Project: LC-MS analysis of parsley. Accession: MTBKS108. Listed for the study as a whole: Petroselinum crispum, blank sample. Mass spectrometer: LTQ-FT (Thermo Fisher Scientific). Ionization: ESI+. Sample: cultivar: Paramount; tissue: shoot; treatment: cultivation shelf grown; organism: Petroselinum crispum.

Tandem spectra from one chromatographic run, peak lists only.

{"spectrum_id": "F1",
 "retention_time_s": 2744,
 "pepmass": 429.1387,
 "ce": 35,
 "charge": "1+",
 "moz": [173.0513,180.9869,204.9660,206.0131,222.9815,224.0186,238.9676,247.0343,248.1501,248.9648,289.1419,290.1082,369.3831,375.2098,385.3817,386.4237,392.4564,393.0681,394.0305,411.2303,412.2744,420.8274],
 "abundance": [22.4,19.7,63.9,29.6,39.7,11.2,11.3,43.5,33.9,15.1,38.5,28.8,11.2,13.0,21.1,14.3,11.7,81.2,89.6,100.0,70.5,23.2]}

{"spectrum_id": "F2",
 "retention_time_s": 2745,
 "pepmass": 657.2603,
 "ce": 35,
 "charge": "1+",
 "moz": [211.0698,283.1602,285.2306,314.3206,318.1712,318.9755,357.1584,431.0154,481.2928,495.7037,570.6796,574.5999,579.4228,580.6188,595.4695,611.4258,613.1238,620.4591,625.4333,638.5555,639.3636,641.1133],
 "abundance": [14.4,44.5,35.5,8.8,11.3,29.1,11.4,18.9,24.7,10.6,20.9,11.5,9.3,18.4,11.2,13.4,40.9,44.6,100.0,32.4,23.3,73.6]}

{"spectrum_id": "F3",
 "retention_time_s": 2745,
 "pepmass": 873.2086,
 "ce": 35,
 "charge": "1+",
 "moz": [287.1799,288.1062,321.0078,329.2090,330.2014,339.1618,395.1484,425.0667,449.0402,517.2109,535.1945,536.2258,559.1752,577.2669,587.0839,607.2047,625.1487,667.2128,711.0599,829.4177,837.2188,855.2896],
 "abundance": [39.0,1.8,2.0,20.2,3.0,7.5,2.9,4.7,2.3,3.0,100.0,3.1,7.5,16.0,3.3,8.6,21.6,2.6,8.6,2.1,8.4,30.7]}

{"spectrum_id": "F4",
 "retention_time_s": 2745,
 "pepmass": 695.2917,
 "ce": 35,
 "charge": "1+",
 "moz": [242.9047,309.2584,313.1884,394.3320,476.0411,515.7513,519.2430,520.1956,536.3148,546.4348,554.4011,563.6022,580.3162,617.4284,621.4786,652.2791,660.5894,663.4510,664.2370,676.8181,677.5234,678.3608],
 "abundance": [22.0,24.1,17.3,19.7,22.0,24.6,50.1,100.0,23.1,22.1,24.1,20.9,21.6,19.4,22.6,77.0,35.3,26.6,44.4,23.8,33.8,95.6]}

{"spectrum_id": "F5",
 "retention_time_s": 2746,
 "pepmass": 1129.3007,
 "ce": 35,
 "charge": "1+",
 "moz": [421.7598,624.4264,626.4715,649.3822,687.5461,739.6396,776.1788,783.6495,834.2867,860.8065,899.4052,902.2708,993.4119,994.3275,998.7769,1011.6509,1037.9044,1066.2034,1086.8821,1092.3782,1110.4425,1111.3740],
 "abundance": [77.6,49.2,59.6,34.2,25.6,47.4,43.3,57.4,22.6,43.2,30.2,52.0,67.0,56.6,79.5,47.0,93.4,47.5,41.5,57.6,88.7,100.0]}

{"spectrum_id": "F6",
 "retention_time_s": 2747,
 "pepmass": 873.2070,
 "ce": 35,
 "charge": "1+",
 "moz": [287.0978,288.0306,329.2119,339.0976,395.3779,425.0746,517.2666,535.1309,536.2769,559.1395,577.1749,607.1263,625.0988,649.1862,694.3640,697.0602,711.1827,793.5058,801.3231,855.1953,856.1246,856.7755],
 "abundance": [34.4,4.0,17.0,11.6,6.2,4.4,5.7,100.0,10.9,12.1,15.3,6.4,20.0,4.1,3.6,3.6,11.9,4.6,3.8,26.0,8.6,3.9]}

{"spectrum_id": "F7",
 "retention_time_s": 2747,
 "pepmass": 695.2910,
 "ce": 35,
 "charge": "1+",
 "moz": [271.0385,272.1050,343.3672,344.3171,345.2256,467.4091,468.2326,476.2356,519.2087,520.3510,531.7842,538.0472,548.4227,651.7538,652.3889,659.7711,660.6464,663.5050,664.2913,677.2752,678.3380,686.6302],
 "abundance": [11.4,9.9,27.5,15.9,9.0,17.0,13.2,25.4,35.8,100.0,9.9,20.1,13.3,10.8,14.8,18.7,13.0,24.9,30.1,52.3,77.5,11.0]}

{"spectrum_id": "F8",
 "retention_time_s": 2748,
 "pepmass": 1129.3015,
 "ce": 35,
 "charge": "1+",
 "moz": [432.4030,564.8819,717.2633,747.4302,819.4783,830.5189,832.5402,879.0715,903.8212,911.7610,948.5635,949.5675,996.5903,1016.9479,1057.2886,1084.4490,1094.5341,1099.5808,1110.5574,1112.2638],
 "abundance": [34.3,34.1,10.7,54.2,31.8,40.2,81.5,26.7,29.3,45.7,58.0,49.6,50.9,16.9,100.0,55.5,48.0,46.8,42.0,55.7]}

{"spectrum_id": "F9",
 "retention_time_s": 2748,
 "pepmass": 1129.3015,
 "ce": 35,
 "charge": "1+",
 "moz": [508.7733,541.3837,593.3436,626.5796,697.4509,751.5845,799.1318,806.8121,889.4539,896.1445,934.1569,938.6600,968.3535,977.3904,998.1759,998.8535,1006.9581,1040.8340,1067.8623,1075.2216,1086.5894,1094.3932],
 "abundance": [44.6,100.0,26.6,46.3,19.9,22.9,39.2,58.9,62.6,24.0,50.3,75.3,38.3,45.7,57.7,60.3,27.8,99.6,48.5,42.4,60.1,51.6]}

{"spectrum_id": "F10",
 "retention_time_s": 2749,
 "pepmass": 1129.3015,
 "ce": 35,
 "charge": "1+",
 "moz": [555.1411,560.1973,564.3680,572.6366,613.6451,631.4883,673.5096,792.2456,802.4062,816.5013,949.4055,950.2888,953.6543,955.3079,976.6919,983.5244,999.4124,1055.0742,1087.0564,1094.4432,1112.3562,1113.4028],
 "abundance": [11.1,44.0,15.0,15.1,20.3,66.3,30.4,15.9,14.5,24.9,22.2,61.2,31.0,21.6,24.4,17.9,25.2,100.0,23.7,19.1,55.0,51.2]}

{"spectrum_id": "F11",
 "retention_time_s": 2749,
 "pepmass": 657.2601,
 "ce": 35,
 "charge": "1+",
 "moz": [255.1155,266.9391,301.3372,344.1784,371.1324,372.4157,409.4648,453.3177,479.0945,481.4244,486.1252,492.4229,495.3397,592.4775,599.6135,611.4631,620.9702,621.8613,625.3266,629.4147,638.5052,639.3907],
 "abundance": [14.3,13.9,10.6,16.8,9.9,10.8,11.1,9.7,8.6,83.7,8.8,13.0,12.1,14.3,12.6,22.4,12.7,30.2,61.2,25.7,100.0,60.0]}

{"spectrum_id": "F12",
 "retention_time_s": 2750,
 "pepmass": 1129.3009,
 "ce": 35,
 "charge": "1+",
 "moz": [412.5052,674.2955,692.7225,709.1930,713.5435,773.9247,848.0361,852.5502,907.0854,908.8539,935.1195,944.4176,953.5900,954.6779,967.0221,994.4414,1032.5908,1069.0781,1085.4628,1093.5344,1096.8250,1112.4993],
 "abundance": [36.0,36.0,23.7,34.4,29.3,30.3,33.1,30.6,83.5,30.4,28.7,24.8,100.0,39.6,35.1,33.8,39.1,91.1,34.9,26.9,30.1,26.9]}
